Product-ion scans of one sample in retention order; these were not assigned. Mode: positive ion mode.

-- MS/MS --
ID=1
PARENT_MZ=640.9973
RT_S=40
|Peak m/z|Height|
|---:|---:|
|97.0310|1000|
|204.9873|448|
|265.9484|517|
|321.3466|552|
|347.1812|379|
|427.0147|276|
|429.9424|293|
|458.7731|328|
|484.7926|362|
|496.9802|328|
|501.4056|431|
|538.1280|414|
|544.7836|535|
|562.0031|310|
|592.9481|362|
|602.0182|965|
|603.9443|293|
|609.0537|328|
|619.0089|448|
|621.8176|328|

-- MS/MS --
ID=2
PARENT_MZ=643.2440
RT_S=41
|Peak m/z|Height|
|---:|---:|
|125.0226|309|
|310.9289|200|
|330.8611|327|
|386.9668|336|
|424.1384|245|
|427.8391|218|
|428.9737|191|
|435.9369|173|
|457.9883|255|
|460.2259|173|
|490.0068|282|
|532.1959|209|
|545.9223|282|
|558.8458|218|
|566.1268|291|
|583.2423|218|
|602.0269|409|
|619.9648|200|
|637.6535|200|
|640.9928|236|
|641.5032|200|
|643.2361|1000|

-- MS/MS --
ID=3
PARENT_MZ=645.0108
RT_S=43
|Peak m/z|Height|
|---:|---:|
|187.9587|112|
|211.0544|149|
|251.9487|118|
|282.9970|137|
|313.8372|143|
|319.0663|161|
|358.3998|99|
|404.9732|174|
|423.1514|186|
|434.4984|224|
|437.1394|99|
|487.0082|168|
|509.8715|186|
|558.5323|161|
|582.0050|130|
|602.0229|99|
|615.0941|112|
|641.1920|99|
|641.5037|435|
|642.0059|137|
|643.1762|193|
|643.2436|1000|

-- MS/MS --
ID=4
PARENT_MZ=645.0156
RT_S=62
|Peak m/z|Height|
|---:|---:|
|127.0254|254|
|262.8981|173|
|352.0369|218|
|406.8170|209|
|422.7817|191|
|441.8546|354|
|444.9176|164|
|473.9915|227|
|496.8839|173|
|511.7122|254|
|537.5601|236|
|581.9996|182|
|602.0338|191|
|603.0049|382|
|605.8746|200|
|612.1928|382|
|617.3145|209|
|620.2001|354|
|642.9603|191|
|643.0036|427|
|643.2465|645|
|645.0211|1000|

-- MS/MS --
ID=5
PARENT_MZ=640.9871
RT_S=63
|Peak m/z|Height|
|---:|---:|
|143.0714|718|
|173.0734|590|
|179.0424|513|
|261.0067|692|
|298.1448|641|
|324.8949|513|
|362.1000|615|
|370.1219|692|
|401.9240|564|
|403.1595|795|
|436.7612|513|
|441.1985|615|
|451.0843|538|
|471.9520|795|
|475.9997|513|
|479.7430|513|
|501.8620|692|
|515.9371|538|
|542.0071|513|
|557.0801|641|
|602.0067|1000|
|637.9195|513|

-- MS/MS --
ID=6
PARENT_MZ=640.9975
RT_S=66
|Peak m/z|Height|
|---:|---:|
|165.0002|277|
|213.0901|323|
|247.8066|277|
|254.9248|431|
|307.1069|477|
|313.9547|354|
|332.2291|369|
|353.0152|308|
|358.1844|338|
|361.7906|277|
|395.9749|431|
|401.2313|415|
|402.7604|292|
|404.0079|446|
|475.7362|323|
|507.0475|431|
|527.1117|338|
|563.0114|523|
|564.9617|354|
|602.0316|1000|
|603.0125|492|
|640.9946|754|

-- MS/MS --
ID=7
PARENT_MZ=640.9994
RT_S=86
|Peak m/z|Height|
|---:|---:|
|90.9697|389|
|170.0883|493|
|246.9833|299|
|274.0235|273|
|289.9375|442|
|307.9406|273|
|314.9802|299|
|330.1604|247|
|333.1498|260|
|336.1451|286|
|387.8866|286|
|396.8056|338|
|415.7789|234|
|439.9745|234|
|440.1173|234|
|472.6898|338|
|540.0058|299|
|574.7596|363|
|590.8221|338|
|594.9122|247|
|601.3535|286|
|602.0311|1000|

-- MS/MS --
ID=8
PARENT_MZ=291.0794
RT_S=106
|Peak m/z|Height|
|---:|---:|
|96.0399|84|
|146.1552|159|
|156.9931|116|
|159.0299|223|
|167.0951|92|
|178.9998|88|
|181.0363|92|
|187.0051|108|
|192.9122|96|
|196.8575|104|
|208.8652|88|
|221.8793|132|
|227.1979|108|
|237.1323|96|
|240.0188|108|
|245.0019|120|
|245.0778|100|
|250.9742|84|
|270.1504|128|
|274.8868|116|
|283.8447|104|
|289.0907|1000|

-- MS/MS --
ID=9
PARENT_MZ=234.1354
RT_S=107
|Peak m/z|Height|
|---:|---:|
|83.0874|79|
|85.0614|54|
|86.0619|177|
|87.0411|85|
|104.0634|45|
|114.9251|68|
|126.9532|59|
|166.0401|96|
|180.0962|68|
|198.1123|341|
|202.9862|115|
|205.0159|62|
|205.0745|70|
|207.0436|113|
|209.9426|56|
|210.9490|90|
|216.1199|392|
|234.1335|1000|

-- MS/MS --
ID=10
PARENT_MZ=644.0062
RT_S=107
|Peak m/z|Height|
|---:|---:|
|244.0769|54|
|276.9876|105|
|288.8756|51|
|291.0511|54|
|307.0606|51|
|311.9565|56|
|313.0653|64|
|313.9401|133|
|314.9043|48|
|361.1558|64|
|407.0829|94|
|479.0293|54|
|507.2002|69|
|517.9890|54|
|544.1234|61|
|562.0010|69|
|567.0744|74|
|582.9808|48|
|602.0190|115|
|640.9964|202|
|641.4578|74|
|644.0097|1000|

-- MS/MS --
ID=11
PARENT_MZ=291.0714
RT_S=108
|Peak m/z|Height|
|---:|---:|
|133.0195|66|
|151.0260|63|
|163.0267|58|
|168.9238|63|
|170.9073|68|
|170.9628|54|
|196.0631|41|
|202.9056|46|
|203.0652|61|
|203.9727|44|
|209.0597|68|
|232.0892|58|
|249.9560|80|
|265.0624|66|
|265.0869|39|
|269.7970|71|
|273.1216|75|
|289.0235|63|
|289.0887|1000|

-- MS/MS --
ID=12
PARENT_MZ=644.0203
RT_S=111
|Peak m/z|Height|
|---:|---:|
|159.9507|32|
|167.9353|26|
|225.1271|26|
|242.9204|30|
|300.1231|54|
|404.4428|42|
|417.0258|26|
|455.9885|26|
|468.1484|32|
|494.0443|33|
|508.9190|28|
|532.7848|37|
|571.9586|29|
|582.0464|43|
|600.9056|29|
|602.0217|173|
|603.0218|43|
|622.0170|39|
|628.1074|26|
|634.9133|30|
|641.0105|224|
|644.0139|1000|

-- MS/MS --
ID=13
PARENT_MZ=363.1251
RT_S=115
|Peak m/z|Height|
|---:|---:|
|171.1413|61|
|186.9235|64|
|229.0813|78|
|275.1144|66|
|283.0913|73|
|300.0643|61|
|301.1869|66|
|317.1256|104|
|318.1724|83|
|318.8767|57|
|333.3947|76|
|337.9499|61|
|341.0535|57|
|343.0812|45|
|359.2531|52|
|361.1069|54|
|363.1248|1000|

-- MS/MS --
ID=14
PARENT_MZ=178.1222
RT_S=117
|Peak m/z|Height|
|---:|---:|
|76.9999|104|
|91.0542|54|
|119.0504|259|
|148.0596|61|
|150.0137|101|
|153.9532|71|
|178.1207|1000|

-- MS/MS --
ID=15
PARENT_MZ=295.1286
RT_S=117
|Peak m/z|Height|
|---:|---:|
|85.0170|90|
|120.0791|630|
|130.0499|146|
|134.9091|68|
|142.0616|96|
|166.0844|1000|
|167.0896|220|
|173.0892|53|
|187.0961|90|
|192.1077|90|
|192.8992|56|
|205.1050|84|
|232.0916|87|
|234.1476|106|
|237.1077|50|
|240.7803|75|
|252.9784|236|
|256.8909|84|
|271.9346|53|
|279.0705|50|
|279.1014|137|
|279.1396|71|

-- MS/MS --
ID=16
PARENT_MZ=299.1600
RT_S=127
|Peak m/z|Height|
|---:|---:|
|87.0430|40|
|89.0593|407|
|103.0377|206|
|131.0722|48|
|133.0853|378|
|134.0885|34|
|147.0623|27|
|148.0630|26|
|163.0978|35|
|175.0954|43|
|177.1113|196|
|178.1175|22|
|195.1251|45|
|251.1465|48|
|252.1552|39|
|283.1735|1000|
|284.1820|56|
|297.1527|88|

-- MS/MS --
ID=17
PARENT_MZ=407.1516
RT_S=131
|Peak m/z|Height|
|---:|---:|
|113.0199|33|
|127.9985|48|
|177.0145|36|
|210.0873|31|
|231.0569|40|
|244.1459|52|
|252.9387|33|
|283.0092|66|
|284.0278|41|
|286.1081|119|
|292.1573|52|
|335.0189|36|
|339.2228|45|
|357.0918|41|
|360.1434|41|
|361.1420|138|
|362.1473|71|
|363.1315|41|
|366.9318|33|
|389.9427|48|
|391.3562|52|
|407.1541|1000|

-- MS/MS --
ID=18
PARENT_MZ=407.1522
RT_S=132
|Peak m/z|Height|
|---:|---:|
|116.0689|66|
|131.0844|52|
|164.9801|64|
|171.1424|91|
|174.9923|52|
|230.1135|36|
|239.1494|40|
|248.9006|46|
|249.0282|46|
|303.0618|40|
|311.1156|58|
|313.9893|52|
|319.1289|68|
|320.1361|86|
|337.0126|72|
|343.0940|48|
|344.1237|42|
|361.1472|137|
|363.1486|40|
|402.9725|38|
|405.1763|58|
|407.1527|1000|

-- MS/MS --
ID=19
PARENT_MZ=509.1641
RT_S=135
|Peak m/z|Height|
|---:|---:|
|130.0743|80|
|155.0164|123|
|158.1214|143|
|171.1136|93|
|221.1368|66|
|258.0516|80|
|264.0842|73|
|283.1686|116|
|295.0789|70|
|303.9867|100|
|327.2158|156|
|341.2101|116|
|347.1291|100|
|349.1762|86|
|365.1326|159|
|402.1444|86|
|427.1496|83|
|427.9731|96|
|428.3033|123|
|429.1717|96|
|481.0556|80|
|509.1629|1000|

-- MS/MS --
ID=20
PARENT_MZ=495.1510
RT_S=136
|Peak m/z|Height|
|---:|---:|
|150.0092|65|
|158.1144|50|
|181.0518|78|
|211.0110|60|
|221.0310|54|
|268.9835|50|
|271.8773|45|
|272.0984|80|
|281.0304|45|
|296.1150|52|
|333.0040|69|
|375.1629|47|
|375.2011|56|
|397.1118|52|
|427.1516|93|
|429.6786|80|
|442.4846|71|
|448.9207|60|
|461.8420|54|
|493.2048|60|
|493.2645|56|
|495.1497|1000|

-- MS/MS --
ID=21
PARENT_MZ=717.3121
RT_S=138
|Peak m/z|Height|
|---:|---:|
|95.0877|65|
|159.0820|65|
|220.0643|86|
|256.0391|108|
|341.0016|80|
|352.0355|80|
|397.0602|86|
|422.7218|89|
|427.9688|92|
|477.1373|102|
|529.9764|80|
|544.3337|68|
|548.9847|83|
|555.2691|120|
|562.9204|68|
|586.8541|83|
|629.0933|98|
|639.3430|77|
|660.6573|80|
|661.0468|74|
|677.3242|71|
|717.3134|1000|

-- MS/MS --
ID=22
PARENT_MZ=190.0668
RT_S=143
|Peak m/z|Height|
|---:|---:|
|105.9630|65|
|116.9623|70|
|119.8854|65|
|121.9640|42|
|136.1193|49|
|138.8172|44|
|139.0533|68|
|148.0568|56|
|149.9508|40|
|161.0633|84|
|163.0241|138|
|168.0527|208|
|180.1077|86|
|190.0677|1000|

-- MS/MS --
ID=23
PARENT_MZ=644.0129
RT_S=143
|Peak m/z|Height|
|---:|---:|
|178.0818|132|
|244.1238|126|
|252.9305|96|
|268.9641|93|
|291.9440|86|
|305.0919|93|
|358.9946|86|
|369.2422|93|
|437.2652|116|
|463.0602|106|
|504.5111|116|
|543.0344|96|
|547.8358|152|
|558.0842|152|
|559.2318|93|
|576.0743|89|
|600.0494|96|
|602.0178|391|
|622.0269|136|
|641.0018|295|
|641.7440|83|
|644.0137|1000|

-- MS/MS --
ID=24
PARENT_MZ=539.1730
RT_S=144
|Peak m/z|Height|
|---:|---:|
|166.9980|69|
|199.0978|77|
|251.1685|69|
|253.0649|43|
|258.8812|39|
|269.1749|41|
|315.1502|33|
|350.7773|53|
|353.3690|65|
|364.1276|53|
|402.9025|77|
|419.2239|228|
|420.2182|33|
|429.0362|41|
|435.2219|39|
|439.0720|55|
|439.1419|39|
|439.2478|59|
|521.2432|53|
|524.2450|41|
|537.2078|39|
|539.1751|1000|

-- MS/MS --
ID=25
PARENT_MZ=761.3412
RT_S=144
|Peak m/z|Height|
|---:|---:|
|140.0678|168|
|271.0735|88|
|311.9450|94|
|313.1714|77|
|344.0715|97|
|387.4707|94|
|397.1953|74|
|437.2054|88|
|437.9700|74|
|487.1889|82|
|512.9802|77|
|558.0285|94|
|591.7911|97|
|599.2898|91|
|637.2565|97|
|637.3379|111|
|673.9144|74|
|677.9752|131|
|715.5660|105|
|739.9478|128|
|758.3953|97|
|761.3422|1000|

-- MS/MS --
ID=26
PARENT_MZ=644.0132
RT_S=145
|Peak m/z|Height|
|---:|---:|
|235.1439|70|
|331.9431|61|
|346.8629|94|
|399.2088|56|
|407.0988|70|
|439.9856|70|
|445.1379|184|
|469.1535|76|
|471.5084|99|
|493.0468|96|
|498.5626|70|
|513.1274|70|
|519.0141|58|
|539.9413|58|
|562.0741|56|
|572.7724|61|
|602.0030|129|
|609.7256|58|
|610.8597|82|
|640.9991|240|
|641.4910|96|
|644.0165|1000|

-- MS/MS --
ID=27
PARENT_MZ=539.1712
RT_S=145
|Peak m/z|Height|
|---:|---:|
|129.1020|48|
|160.9445|57|
|214.0433|50|
|218.9225|55|
|223.0627|63|
|255.0763|61|
|257.0274|63|
|268.1063|50|
|285.1097|69|
|303.0576|55|
|330.9941|54|
|386.0583|71|
|391.9429|54|
|419.2213|90|
|420.2446|52|
|466.0339|61|
|470.9909|65|
|532.8653|57|
|537.1093|82|
|537.2278|71|
|537.2686|52|
|539.1721|1000|

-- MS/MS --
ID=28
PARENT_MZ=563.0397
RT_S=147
|Peak m/z|Height|
|---:|---:|
|145.1046|90|
|153.0368|78|
|177.1039|61|
|258.0926|85|
|293.0113|1000|
|294.1216|75|
|295.0038|90|
|295.1501|73|
|295.9982|68|
|311.0129|109|
|331.0381|78|
|332.9707|73|
|382.1082|75|
|427.2467|63|
|430.1493|78|
|436.0181|144|
|469.0828|68|
|484.1699|63|
|487.1794|66|
|528.0300|63|
|538.9275|68|
|552.6491|68|

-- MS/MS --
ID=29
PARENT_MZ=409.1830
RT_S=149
|Peak m/z|Height|
|---:|---:|
|349.1842|145|
|407.1886|1000|
|409.1847|204|

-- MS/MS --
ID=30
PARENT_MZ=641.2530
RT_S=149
|Peak m/z|Height|
|---:|---:|
|89.0585|153|
|133.0851|176|
|156.0103|125|
|177.1114|136|
|271.0306|197|
|283.1736|34|
|327.2009|22|
|371.2260|1000|
|372.2310|180|
|373.2308|27|

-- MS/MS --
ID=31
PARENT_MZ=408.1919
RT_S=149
|Peak m/z|Height|
|---:|---:|
|349.1829|537|
|350.1852|83|
|408.1920|1000|

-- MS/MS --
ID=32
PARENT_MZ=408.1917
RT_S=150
|Peak m/z|Height|
|---:|---:|
|349.1826|518|
|350.1856|70|
|408.1918|1000|

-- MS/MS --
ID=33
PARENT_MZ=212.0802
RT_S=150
|Peak m/z|Height|
|---:|---:|
|92.0585|26|
|93.0418|35|
|103.0373|34|
|122.1486|37|
|126.0357|38|
|127.0482|22|
|138.0319|29|
|139.0486|53|
|148.0547|110|
|151.0931|21|
|153.0871|21|
|155.0309|24|
|157.8324|34|
|161.0639|222|
|163.0246|40|
|167.0600|26|
|168.0480|41|
|174.0704|50|
|183.0780|256|
|197.0184|23|
|207.0554|35|
|212.0800|1000|

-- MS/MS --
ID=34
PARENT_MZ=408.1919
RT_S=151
|Peak m/z|Height|
|---:|---:|
|349.1832|593|
|350.1874|100|
|408.1923|1000|

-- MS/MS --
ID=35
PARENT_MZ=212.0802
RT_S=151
|Peak m/z|Height|
|---:|---:|
|103.0241|45|
|113.0346|40|
|115.0262|33|
|118.9187|45|
|128.0567|33|
|141.0496|67|
|145.0203|42|
|148.0368|70|
|152.0582|132|
|161.0645|193|
|171.0358|58|
|173.0757|68|
|174.0661|45|
|183.0760|293|
|184.0736|58|
|189.0433|35|
|193.1119|48|
|193.9372|68|
|195.1174|57|
|203.0708|47|
|207.0597|37|
|212.0784|1000|

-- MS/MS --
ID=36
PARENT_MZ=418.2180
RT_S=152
|Peak m/z|Height|
|---:|---:|
|89.0585|107|
|103.0382|1000|
|103.0749|78|
|131.0694|56|
|133.0836|150|
|147.0643|211|
|147.0992|61|
|163.0957|59|
|191.0903|299|
|207.1167|62|
|235.1167|187|
|279.1432|74|
|297.1556|51|
|305.1558|136|
|323.1696|112|
|353.1808|457|
|354.1857|67|
|363.1616|947|
|364.1667|53|
|399.1857|823|
|400.1881|172|
|416.2120|388|

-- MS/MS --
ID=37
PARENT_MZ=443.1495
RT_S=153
|Peak m/z|Height|
|---:|---:|
|79.0573|90|
|89.0591|87|
|131.0823|81|
|168.0486|90|
|173.0742|87|
|230.1402|81|
|233.1093|87|
|244.1249|110|
|245.9333|96|
|257.0687|79|
|257.9657|79|
|292.9257|81|
|301.0949|65|
|309.0480|87|
|381.1514|76|
|385.1435|90|
|386.1371|115|
|409.1446|67|
|431.0362|67|
|433.6668|70|
|440.6823|76|
|443.1452|1000|

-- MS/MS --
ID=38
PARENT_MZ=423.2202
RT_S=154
|Peak m/z|Height|
|---:|---:|
|305.1575|45|
|363.1637|171|
|364.1671|29|
|421.1671|1000|
|423.2171|50|

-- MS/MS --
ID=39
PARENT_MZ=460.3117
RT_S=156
|Peak m/z|Height|
|---:|---:|
|89.0605|85|
|133.0845|140|
|134.1015|40|
|175.0567|51|
|177.1121|71|
|198.0811|51|
|201.0871|40|
|214.0814|42|
|216.0755|47|
|218.0082|56|
|221.1373|53|
|227.1005|50|
|241.0878|62|
|283.1740|64|
|310.9695|43|
|333.0727|40|
|415.2572|488|
|416.2290|59|
|432.0196|50|
|451.2197|48|
|458.1518|53|
|460.3098|1000|

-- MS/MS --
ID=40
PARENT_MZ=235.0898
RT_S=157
|Peak m/z|Height|
|---:|---:|
|89.0619|60|
|126.0452|52|
|138.0332|145|
|146.0391|91|
|147.0377|320|
|149.0325|48|
|152.0646|64|
|160.0459|61|
|161.0662|146|
|168.0537|48|
|180.0062|48|
|182.0626|51|
|183.0811|113|
|195.8495|69|
|204.0729|60|
|205.0183|92|
|205.0926|164|
|207.0458|49|
|220.0266|67|
|224.9460|55|
|230.0353|45|
|235.0908|1000|

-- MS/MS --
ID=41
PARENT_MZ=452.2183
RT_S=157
|Peak m/z|Height|
|---:|---:|
|393.2090|554|
|394.2127|89|
|452.2188|1000|

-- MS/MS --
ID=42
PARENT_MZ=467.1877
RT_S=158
|Peak m/z|Height|
|---:|---:|
|349.1814|48|
|407.1888|177|
|408.1916|26|
|465.1937|1000|
|467.1896|168|

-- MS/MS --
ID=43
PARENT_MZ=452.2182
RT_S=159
|Peak m/z|Height|
|---:|---:|
|393.2087|499|
|394.2124|79|
|452.2184|1000|

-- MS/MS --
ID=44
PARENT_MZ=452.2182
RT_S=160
|Peak m/z|Height|
|---:|---:|
|393.2108|616|
|394.2099|71|
|452.2174|1000|

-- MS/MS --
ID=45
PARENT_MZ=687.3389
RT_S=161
|Peak m/z|Height|
|---:|---:|
|157.1091|68|
|287.9461|58|
|313.0635|51|
|333.0554|46|
|357.0622|77|
|384.1094|68|
|392.9425|47|
|411.1161|57|
|417.1482|46|
|437.9723|51|
|455.1743|55|
|525.2792|108|
|540.0032|64|
|567.9754|53|
|602.0297|49|
|658.4786|49|
|672.3760|53|
|682.1868|49|
|684.3483|64|
|685.2108|47|
|685.2552|77|
|687.3408|1000|

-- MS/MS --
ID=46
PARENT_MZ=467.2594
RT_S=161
|Peak m/z|Height|
|---:|---:|
|349.1824|46|
|407.1888|227|
|408.1922|21|
|465.1936|1000|

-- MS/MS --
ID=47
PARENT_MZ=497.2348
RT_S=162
|Peak m/z|Height|
|---:|---:|
|107.0826|8|
|128.9544|9|
|132.1688|11|
|168.9861|12|
|177.1153|9|
|183.1016|12|
|205.0045|10|
|215.1407|7|
|249.0649|8|
|280.0527|12|
|329.1515|10|
|365.1319|10|
|369.1364|10|
|372.1873|9|
|381.0050|11|
|381.1170|8|
|473.9725|10|
|477.0760|9|
|494.3882|7|
|495.1683|13|
|495.2442|65|
|497.2359|1000|

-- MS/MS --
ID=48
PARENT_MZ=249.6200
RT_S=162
|Peak m/z|Height|
|---:|---:|
|89.0611|69|
|126.0429|79|
|127.0092|53|
|139.0513|191|
|145.0189|164|
|148.0604|75|
|161.0644|379|
|163.0276|318|
|174.0709|121|
|181.0332|69|
|183.0756|313|
|189.0418|205|
|196.0809|87|
|205.0911|301|
|206.0913|58|
|207.0520|512|
|208.0560|83|
|215.0541|66|
|225.0630|81|
|227.1021|1000|
|233.0660|212|
|240.0972|73|

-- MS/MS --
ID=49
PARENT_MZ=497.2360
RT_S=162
|Peak m/z|Height|
|---:|---:|
|249.1120|13|
|407.2070|11|
|437.2343|113|
|438.2384|13|
|495.2403|524|
|497.2335|1000|

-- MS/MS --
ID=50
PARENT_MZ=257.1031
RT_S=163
|Peak m/z|Height|
|---:|---:|
|89.0605|120|
|103.0093|70|
|138.0320|309|
|146.0404|173|
|147.0383|457|
|148.0378|68|
|160.0459|117|
|161.0686|87|
|162.0421|75|
|179.0022|173|
|180.0086|66|
|182.0505|99|
|203.0741|101|
|204.0689|450|
|205.0146|61|
|206.0238|66|
|222.0211|84|
|223.0244|96|
|226.0806|80|
|235.0871|113|
|249.0426|89|
|257.1030|1000|

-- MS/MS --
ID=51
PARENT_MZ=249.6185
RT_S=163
|Peak m/z|Height|
|---:|---:|
|139.0536|74|
|145.0167|137|
|160.0544|84|
|161.0627|307|
|163.0276|177|
|174.0726|92|
|175.0248|61|
|181.0344|77|
|183.0762|299|
|184.0833|39|
|189.0403|137|
|196.0842|123|
|205.0387|52|
|205.0886|505|
|206.0949|68|
|207.0510|252|
|208.0630|41|
|225.0652|59|
|227.1042|1000|
|228.1005|52|
|233.0708|261|
|234.0748|70|

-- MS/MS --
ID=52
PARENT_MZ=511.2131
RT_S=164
|Peak m/z|Height|
|---:|---:|
|393.2117|57|
|451.2141|135|
|452.2185|36|
|509.2196|1000|
|511.2155|390|

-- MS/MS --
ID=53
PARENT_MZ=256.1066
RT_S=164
|Peak m/z|Height|
|---:|---:|
|138.0365|122|
|139.0513|61|
|146.0413|59|
|147.0383|44|
|154.0818|47|
|161.0651|308|
|163.0301|90|
|174.0734|105|
|183.0780|132|
|196.0834|60|
|203.0747|112|
|205.0874|156|
|207.0579|90|
|225.0942|147|
|227.1034|260|
|233.0697|101|
|234.0954|46|
|242.7552|52|
|247.0875|64|
|248.8842|61|
|251.0842|62|
|256.1050|1000|

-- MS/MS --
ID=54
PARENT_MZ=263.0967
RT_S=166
|Peak m/z|Height|
|---:|---:|
|103.0393|126|
|125.0221|93|
|131.0719|98|
|146.0416|430|
|146.1783|88|
|159.0499|137|
|161.0628|88|
|168.0514|113|
|169.0541|88|
|174.0773|82|
|183.0780|217|
|189.0474|77|
|203.0774|196|
|207.0538|335|
|212.0807|82|
|222.9284|88|
|225.0894|82|
|233.0819|77|
|235.0847|113|
|240.0992|137|
|251.0864|271|
|263.0985|1000|

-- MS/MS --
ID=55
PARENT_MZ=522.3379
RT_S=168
|Peak m/z|Height|
|---:|---:|
|87.0431|37|
|89.0590|433|
|90.0620|25|
|131.0698|24|
|133.0850|492|
|134.0888|27|
|177.1116|206|
|221.1372|72|
|265.1629|34|
|309.1903|27|
|459.2788|35|
|503.3058|1000|
|504.3084|215|
|505.3110|56|
|520.3322|921|
|522.3405|47|

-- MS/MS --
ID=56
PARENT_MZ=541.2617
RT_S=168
|Peak m/z|Height|
|---:|---:|
|171.8032|9|
|188.0580|6|
|200.0737|6|
|271.0942|7|
|278.8495|6|
|371.0977|6|
|375.8954|7|
|390.4016|11|
|412.1245|7|
|412.1821|6|
|421.1351|7|
|428.7470|7|
|435.0885|7|
|440.9709|6|
|480.0860|6|
|481.2707|6|
|504.3251|9|
|535.2286|8|
|537.7863|7|
|538.1048|6|
|539.2673|93|
|541.2618|1000|

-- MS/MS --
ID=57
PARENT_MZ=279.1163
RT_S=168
|Peak m/z|Height|
|---:|---:|
|89.0592|153|
|96.0931|84|
|117.0236|80|
|126.0283|84|
|138.0323|374|
|147.0371|602|
|159.0495|80|
|160.0447|357|
|160.9929|155|
|161.0438|138|
|164.9784|73|
|170.1198|84|
|179.0001|445|
|182.0592|297|
|204.0718|239|
|205.0164|568|
|235.0985|86|
|240.8188|82|
|249.0379|243|
|250.0426|82|
|255.0534|84|
|279.1160|1000|

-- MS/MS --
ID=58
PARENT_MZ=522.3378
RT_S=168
|Peak m/z|Height|
|---:|---:|
|87.0428|33|
|89.0592|412|
|131.0690|23|
|133.0851|438|
|134.0886|29|
|177.1115|206|
|178.1134|21|
|221.1378|74|
|265.1660|33|
|309.1914|28|
|415.2538|21|
|459.2809|26|
|503.3059|1000|
|504.3088|232|
|505.3112|61|
|520.3325|890|
|522.3370|55|

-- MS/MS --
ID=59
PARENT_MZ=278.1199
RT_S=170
|Peak m/z|Height|
|---:|---:|
|101.0881|63|
|139.0538|82|
|145.0188|67|
|146.0441|153|
|147.0432|73|
|149.0251|82|
|161.0612|88|
|165.0904|73|
|168.0564|200|
|173.0790|67|
|177.0417|80|
|181.0599|143|
|183.0807|139|
|195.2276|69|
|196.0891|135|
|203.0674|63|
|205.0930|76|
|212.0781|78|
|227.1038|78|
|233.0730|102|
|265.0223|69|
|278.1169|1000|

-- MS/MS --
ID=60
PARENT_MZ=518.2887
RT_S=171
|Peak m/z|Height|
|---:|---:|
|89.0583|923|
|97.8671|74|
|103.0386|1000|
|105.0474|80|
|127.0326|74|
|131.0668|209|
|133.0855|855|
|147.0652|112|
|163.0946|75|
|175.0952|164|
|177.1132|822|
|191.0891|169|
|221.1415|257|
|222.1526|95|
|235.1184|303|
|265.1662|202|
|279.1384|109|
|280.1500|75|
|323.1702|173|
|341.1784|83|
|503.3047|581|
|518.2930|287|

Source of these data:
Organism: Homo sapiens
Mass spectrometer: maXis impact HD
Study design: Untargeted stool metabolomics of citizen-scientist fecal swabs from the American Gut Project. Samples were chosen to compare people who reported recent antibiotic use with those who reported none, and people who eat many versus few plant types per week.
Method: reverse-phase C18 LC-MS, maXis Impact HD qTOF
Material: stool (fecal swab)
Extract: 90% ethanol-water
Dataset: American Gut Phase 1 - Metabolomics
MassIVE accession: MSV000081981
